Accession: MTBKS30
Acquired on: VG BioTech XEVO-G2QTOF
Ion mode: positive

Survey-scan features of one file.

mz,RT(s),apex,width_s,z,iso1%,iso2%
1011.411,226,5.0e2,1,-,-,-
843.293,226,8.5e2,3,-,-,-
195.101,226,5.6e2,1,-,-,-
117.070,226,4.8e2,1,-,-,-
618.239,226,1.1e3,3,-,-,-
217.072,226,1.1e3,3,-,-,-
921.399,226,5.7e2,1,-,-,-
414.225,226,5.4e2,1,-,-,-
790.378,226,9.4e2,2,-,-,-
827.327,226,9.1e2,4,1,50,-
611.259,226,5.4e2,3,-,-,-
359.163,226,5.2e2,1,-,-,-
247.081,226,1.3e3,3,-,-,-
449.108,226,1.2e3,2,-,-,-
211.060,226,1.2e3,3,-,-,-
1013.924,226,8.8e2,2,1,62,-
816.823,226,8.7e2,1,-,-,-
215.129,226,7.2e2,2,-,-,-
223.096,226,6.0e2,2,-,-,-
844.294,226,5.6e2,2,-,-,-
217.077,226,5.0e2,1,-,-,-
227.128,226,1.0e3,3,-,-,-
817.835,226,8.2e2,2,-,-,-
808.849,226,6.3e2,2,-,-,-
325.114,226,4.9e2,2,-,-,-
620.746,226,1.3e3,2,2,84,-
589.200,226,1.3e3,2,-,-,-
657.332,226,6.1e2,2,-,-,-
422.151,227,8.7e2,4,-,-,-
414.165,227,8.7e2,3,2,52,-
264.150,227,7.2e2,1,-,-,-
457.156,227,1.0e3,3,-,-,-
808.346,227,5.8e2,2,-,-,-
921.414,227,5.5e2,0,1,50,-
1211.022,227,4.9e2,2,2,106,-
157.050,227,4.8e2,1,-,-,-
115.039,227,1.5e3,3,-,-,-
557.245,227,1.1e3,2,-,-,-
1013.423,227,1.1e3,2,-,-,-
806.403,227,1.0e3,2,1,36,-
414.230,227,5.0e2,1,-,-,-
659.280,227,4.8e2,2,-,-,-
85.029,227,1.2e3,3,-,-,-
245.140,227,1.1e3,2,-,-,-
441.253,227,9.8e2,2,1,17,-
1210.509,227,6.9e2,1,2,74,-
815.828,227,6.5e2,2,-,-,-
1013.936,227,6.2e2,1,-,-,-
1236.473,227,5.1e2,1,-,-,-
174.076,227,1.1e3,2,-,-,-
1014.415,227,9.3e2,1,-,-,-
423.151,227,9.0e2,3,-,-,-
618.247,227,5.8e2,1,-,-,-
417.173,227,1.6e3,4,-,-,-
223.060,227,1.3e3,3,-,-,-
229.071,227,1.1e3,2,-,-,-
277.093,227,1.1e3,1,-,-,-
528.237,227,8.7e2,2,-,-,-
391.123,227,5.9e2,2,-,-,-
503.088,227,5.9e2,1,-,-,-
528.229,227,9.3e2,1,-,-,-
589.188,227,8.9e2,2,-,-,-
396.194,227,6.8e2,1,-,-,-
603.265,227,6.3e2,1,2,39,-
817.850,227,6.0e2,1,-,-,-
501.087,227,5.3e2,2,-,-,-
215.127,228,7.8e2,1,-,-,-
165.055,228,6.8e2,2,-,-,-
816.836,228,1.1e3,1,-,-,-
414.223,228,6.5e2,2,-,-,-
359.171,228,5.9e2,2,-,-,-
225.163,228,5.2e2,1,-,-,-
572.269,228,5.1e2,2,1,41,-
617.234,228,1.2e3,1,-,-,-
450.113,228,6.5e2,5,-,-,-
197.117,228,5.2e2,2,-,-,-
339.108,228,1.3e3,3,-,-,-
251.135,228,1.0e3,1,-,-,-
827.342,228,5.3e2,1,-,-,-
225.168,228,7.0e2,4,-,-,-
710.351,228,5.8e2,1,-,-,-
130.050,228,4.8e2,4,-,-,-
174.076,228,7.9e2,1,-,-,-
250.130,228,5.2e2,1,-,-,-
418.176,228,4.8e2,1,-,-,-
449.109,229,1.3e3,2,-,-,-
217.071,229,7.9e2,1,-,-,-
209.114,229,5.9e2,1,-,-,-
251.139,229,1.0e3,6,-,-,-
710.343,229,5.9e2,1,-,-,-
1045.415,229,5.8e2,1,-,-,-
435.153,229,5.7e2,1,1,29,-
853.271,229,5.7e2,1,-,-,-
317.170,229,1.3e3,1,-,-,-
1044.409,229,1.1e3,1,-,-,-
652.235,229,5.3e2,1,-,-,-
448.110,230,9.9e2,1,-,-,-
651.227,230,1.6e3,3,-,-,-
852.286,230,1.2e3,3,-,-,-
163.040,230,1.4e3,3,-,-,-
649.200,230,7.5e2,1,-,-,-
130.969,230,6.1e2,1,-,-,-
448.094,230,5.2e2,1,-,-,-
629.200,230,5.2e2,1,-,-,-
633.231,230,1.0e3,2,1,46,-
622.262,231,7.6e2,1,-,-,-
412.223,231,7.0e2,1,-,-,-
652.225,231,5.9e2,3,-,-,-
620.249,231,8.6e2,3,-,-,-
622.271,231,8.2e2,2,-,-,-
153.131,231,6.5e2,1,-,-,-
852.293,231,8.5e2,1,-,-,-
128.951,231,5.4e2,2,-,-,-
446.182,231,1.0e3,2,1,27,-
624.282,231,6.0e2,1,-,-,-
573.279,232,6.3e2,2,-,-,-
852.278,232,5.5e2,1,-,-,-
446.191,232,6.5e2,1,-,-,-
446.174,232,8.8e2,2,-,-,-
153.128,232,1.0e3,3,1,14,-
135.117,232,1.6e3,3,-,-,-
1042.390,232,9.0e2,2,1,64,-
371.148,232,5.1e2,1,-,-,-
666.225,232,5.0e2,2,-,-,-
445.203,232,6.8e2,1,-,-,-
311.159,232,6.4e2,1,-,-,-
482.260,232,5.3e2,3,1,38,-
651.214,232,9.6e2,2,-,-,-
624.271,232,9.3e2,1,-,-,-
510.292,232,5.1e2,1,-,-,-
630.201,233,5.9e2,4,1,61,36
778.258,233,1.5e3,3,1,29,-
1113.427,233,5.6e2,1,-,-,-
445.216,233,5.1e2,1,-,-,-
1043.385,233,5.0e2,1,-,-,-
1112.440,233,6.1e2,2,-,-,-
573.270,233,5.0e2,1,-,-,-
834.276,233,7.8e2,2,1,46,-
110.020,233,6.8e2,1,-,-,-
624.275,233,4.8e2,1,1,31,-
779.247,233,5.5e2,1,-,-,-
778.269,234,1.0e3,2,-,-,-
251.142,234,5.8e2,1,-,-,-
603.214,234,7.1e2,2,-,-,-
158.003,234,7.1e2,3,-,-,-
303.051,234,8.5e2,3,-,-,-
651.220,234,6.7e2,1,-,-,-
284.124,234,5.3e2,0,-,-,-
603.226,234,5.1e2,1,-,-,-
211.133,234,1.4e3,3,-,-,-
511.197,234,8.8e2,1,-,-,-
453.255,234,5.9e2,1,-,-,-
1274.371,234,4.8e2,1,-,-,-
177.055,235,1.4e3,3,-,-,-
251.138,235,5.7e2,1,-,-,-
483.200,235,1.4e3,3,-,-,-
629.184,235,6.3e2,2,-,-,-
603.217,235,5.6e2,1,-,-,-
476.192,235,8.5e2,2,-,-,-
581.170,235,1.6e3,3,-,-,-
617.236,235,9.2e2,3,-,-,-
465.106,235,5.9e2,1,-,-,-
465.192,235,1.3e3,3,-,-,-
511.197,235,1.0e3,2,-,-,-
193.050,235,8.8e2,3,-,-,-
484.204,235,6.2e2,1,-,-,-
609.159,235,8.2e2,2,-,-,-
778.248,236,5.5e2,2,-,-,-
193.122,236,5.5e2,3,-,-,-
612.164,236,5.4e2,3,-,-,-
563.159,236,1.5e3,3,1,27,-
466.193,236,5.5e2,2,1,34,-
135.119,236,6.0e2,1,-,-,-
456.196,236,5.6e2,1,2,33,-
476.202,237,5.5e2,1,-,-,-
649.206,237,7.7e2,1,-,-,-
503.186,237,6.7e2,2,-,-,-
628.197,237,5.4e2,1,-,-,-
777.240,237,5.6e2,1,-,-,-
650.225,237,7.7e2,1,-,-,-
648.231,237,5.2e2,1,-,-,-
835.293,238,6.3e2,3,-,-,-
163.038,238,5.1e2,4,-,-,-
650.231,239,6.2e2,1,-,-,-
544.156,239,5.8e2,1,-,-,-
158.003,239,5.6e2,4,-,-,-
274.106,239,6.0e2,1,-,-,-
345.153,240,1.3e3,2,-,-,-
206.082,240,1.1e3,3,-,-,-
163.041,240,7.3e2,1,-,-,-
574.291,240,7.1e2,1,-,-,-
207.139,240,4.9e2,1,-,-,-
544.156,240,8.1e2,1,-,-,-
177.055,240,5.4e2,2,-,-,-
627.179,240,4.9e2,1,-,-,-
836.289,241,7.7e2,3,1,54,-
219.105,241,9.0e2,2,-,-,-
484.143,241,8.0e2,1,-,-,-
484.138,241,9.3e2,1,-,-,-
130.967,241,6.4e2,3,-,-,-
